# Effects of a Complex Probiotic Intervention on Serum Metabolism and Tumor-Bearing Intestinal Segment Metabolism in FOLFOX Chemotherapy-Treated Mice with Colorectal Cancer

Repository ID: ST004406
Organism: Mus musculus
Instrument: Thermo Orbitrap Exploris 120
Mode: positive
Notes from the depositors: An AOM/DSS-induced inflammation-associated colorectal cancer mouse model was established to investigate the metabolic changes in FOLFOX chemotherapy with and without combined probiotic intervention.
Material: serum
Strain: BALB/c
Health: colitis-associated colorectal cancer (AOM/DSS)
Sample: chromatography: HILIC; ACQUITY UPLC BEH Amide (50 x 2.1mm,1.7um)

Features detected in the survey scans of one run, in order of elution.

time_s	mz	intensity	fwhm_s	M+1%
225	161.130	3.1e5	3	-
225	166.063	2.3e5	3	-
225	70.023	1.5e5	3	-
225	614.484	1.4e5	4	-
225	174.128	1.2e5	6	-
226	483.186	2.5e6	3	17
226	404.130	2.4e6	3	16
226	521.181	2.1e6	3	-
226	384.065	2.0e6	3	11
226	521.143	1.9e6	3	-
226	386.120	1.6e6	3	15
226	501.197	1.4e6	3	-
226	261.605	1.2e6	3	-
226	539.155	1.1e6	3	16
226	559.178	9.4e5	3	-
226	730.245	9.3e5	3	-
226	240.099	7.6e5	3	-
226	426.113	6.3e5	3	-
226	403.134	6.2e5	3	-
226	420.100	5.0e5	3	-
226	86.095	4.9e5	3	-
226	383.069	4.9e5	3	-
226	344.074	4.6e5	4	-
226	86.097	4.4e5	4	-
226	385.124	4.2e5	3	-
226	225.100	3.5e5	4	-
226	368.109	2.9e5	3	-
226	167.010	2.0e5	4	-
226	318.077	1.9e5	4	-
226	302.073	1.8e5	3	-
226	570.458	1.5e5	5	-
226	205.086	1.3e5	37	-
226	189.123	1.4e6	3	-
226	473.142	9.9e5	3	-
226	432.222	7.7e5	6	-
226	491.153	7.6e5	3	-
226	440.061	6.1e5	4	-
226	509.164	5.6e5	3	-
226	360.124	4.0e5	4	-
226	533.121	2.1e5	4	-
226	227.081	1.8e5	3	-
226	236.993	1.6e5	4	-
226	464.117	1.6e5	5	-
226	616.226	1.6e5	4	-
227	266.076	1.2e6	4	-
227	188.992	7.6e5	4	-
227	282.050	5.6e5	4	-
227	416.117	5.3e5	4	-
227	400.196	5.2e5	4	-
227	217.155	1.6e5	2	-
228	112.087	3.9e5	10	-
228	175.108	2.8e5	4	-
228	430.162	2.0e5	13	28
228	359.092	1.8e5	4	-
228	147.084	1.5e5	8	-
228	147.083	1.5e5	4	-
228	126.103	1.3e5	19	-
228	188.082	1.1e5	6	-
228	98.975	7.5e4	20	-
228	267.134	6.8e4	6	-
228	145.109	6.2e4	5	-
228	540.448	5.5e4	47	-
228	188.103	5.1e4	5	-
228	169.058	1.8e6	8	5
228	216.063	6.9e5	2	-
228	225.207	4.3e5	101	-
228	106.050	4.1e5	15	-
228	185.032	4.0e5	9	-
228	359.125	4.0e5	19	-
228	238.045	2.7e5	2	-
228	260.027	2.2e5	2	-
228	172.083	2.0e5	3	-
228	176.092	2.0e5	2	-
228	151.048	1.9e5	7	-
228	152.032	1.8e5	7	-
228	147.069	1.6e5	7	-
228	375.099	1.6e5	19	-
228	148.074	1.5e5	8	-
228	129.066	1.2e5	11	-
228	402.098	9.5e4	17	-
228	173.103	8.5e4	11	-
228	116.082	7.8e4	11	-
228	211.144	7.8e4	5	-
228	253.015	7.6e4	5	-
228	125.082	7.4e4	10	-
228	212.101	6.9e4	6	-
228	171.089	6.6e4	8	-
228	147.086	6.2e4	7	-
228	188.035	5.9e4	7	-
228	292.127	5.4e4	18	-
228	143.093	5.2e4	6	-
228	180.979	5.0e4	19	-
228	167.022	4.7e4	7	-
229	332.171	3.0e5	3	-
229	459.288	1.0e5	6	62
229	190.098	9.6e4	20	-
229	172.097	8.3e4	99	-
229	198.112	6.2e4	4	-
229	477.170	5.7e4	5	-
229	213.023	5.6e4	6	-
230	197.140	1.0e5	19	-
230	365.106	7.5e4	4	-
230	234.918	6.0e4	18	-
230	155.043	5.4e4	11	-
230	168.946	5.1e4	16	-
231	288.144	3.9e5	3	-
231	147.070	1.2e5	7	-
231	388.118	7.3e4	7	-
231	175.144	6.8e4	19	-
231	177.025	6.5e4	15	-
231	236.041	6.5e4	9	-
231	130.045	4.8e4	4	-
232	159.077	2.1e6	8	6
232	220.067	3.7e5	8	-
232	113.082	1.7e5	25	-
232	177.100	6.4e4	8	-
232	288.228	5.8e4	4	-
232	128.082	5.8e4	10	-
232	85.048	5.3e4	11	-
233	214.059	8.4e5	7	6
233	383.204	3.6e5	6	15
233	171.096	2.6e5	20	-
233	113.071	1.8e5	10	-
233	96.056	6.7e4	20	-
233	158.165	6.3e4	19	-
233	157.061	5.4e4	16	-
233	114.077	5.0e4	17	-
233	310.154	4.6e4	6	-
233	276.144	2.1e6	3	-
233	148.061	1.8e6	4	6
233	175.072	1.2e6	3	6
233	357.213	6.0e5	4	19
233	136.064	3.6e5	4	-
233	309.129	3.3e5	5	-
233	89.055	1.8e5	4	-
233	220.020	1.3e5	7	-
233	214.006	1.2e5	5	-
233	107.065	1.1e5	4	-
233	229.130	9.9e4	9	-
233	141.077	9.4e4	20	-
233	331.111	8.7e4	5	-
233	91.050	8.7e4	21	-
233	138.974	8.1e4	8	-
233	192.024	7.6e4	4	-
233	446.136	6.6e4	12	-
233	153.071	6.3e4	4	-
233	366.089	5.5e4	3	-
233	158.093	5.2e4	14	-
233	304.998	5.0e4	7	-
233	388.071	4.9e4	4	-
234	265.116	6.5e4	18	-
234	134.081	5.3e4	10	-
235	203.139	6.0e5	13	9
235	334.186	4.5e5	3	-
235	218.125	1.5e5	3	-
235	225.121	1.2e5	11	-
236	156.102	6.2e5	3	-
237	184.073	1.0e6	2	-
237	256.095	8.3e5	5	12
237	278.077	4.6e5	3	-
237	189.160	4.0e5	37	-
237	281.049	1.6e5	17	-
237	294.051	1.5e5	3	-
237	850.066	1.2e5	2	-
237	347.150	7.6e4	19	-
237	289.072	6.6e4	19	-
237	315.087	4.6e4	18	-
237	288.087	1.2e5	19	-
237	266.160	1.2e5	4	-
237	429.211	9.6e4	18	-
237	260.172	8.7e4	5	-
237	842.403	7.2e4	3	145
237	262.982	6.8e4	19	-
239	219.098	1.8e5	6	-
240	107.967	1.1e5	19	-
240	468.293	8.9e4	5	-
240	139.062	8.2e4	38	-
241	261.145	1.9e6	3	-
241	213.124	2.1e5	8	-
241	263.112	1.1e5	3	-
241	121.069	9.7e4	5	-
241	308.091	8.0e4	3	-
241	268.141	5.5e4	4	-
241	212.103	5.5e4	4	-
241	310.236	4.8e4	18	-
242	314.124	5.6e5	4	14
242	246.145	3.4e5	3	-
242	286.140	2.0e5	4	-
242	137.107	1.1e5	20	-
242	317.146	5.2e4	5	-
242	302.104	4.8e4	18	-
242	250.178	1.7e5	19	-
242	246.156	6.0e4	5	-
243	128.071	9.7e5	20	-
243	207.098	2.2e5	6	-
244	227.114	5.7e5	4	8
244	249.096	9.4e4	3	-
244	245.125	7.7e4	4	-
244	316.188	6.9e4	18	-
244	252.157	6.8e4	18	-
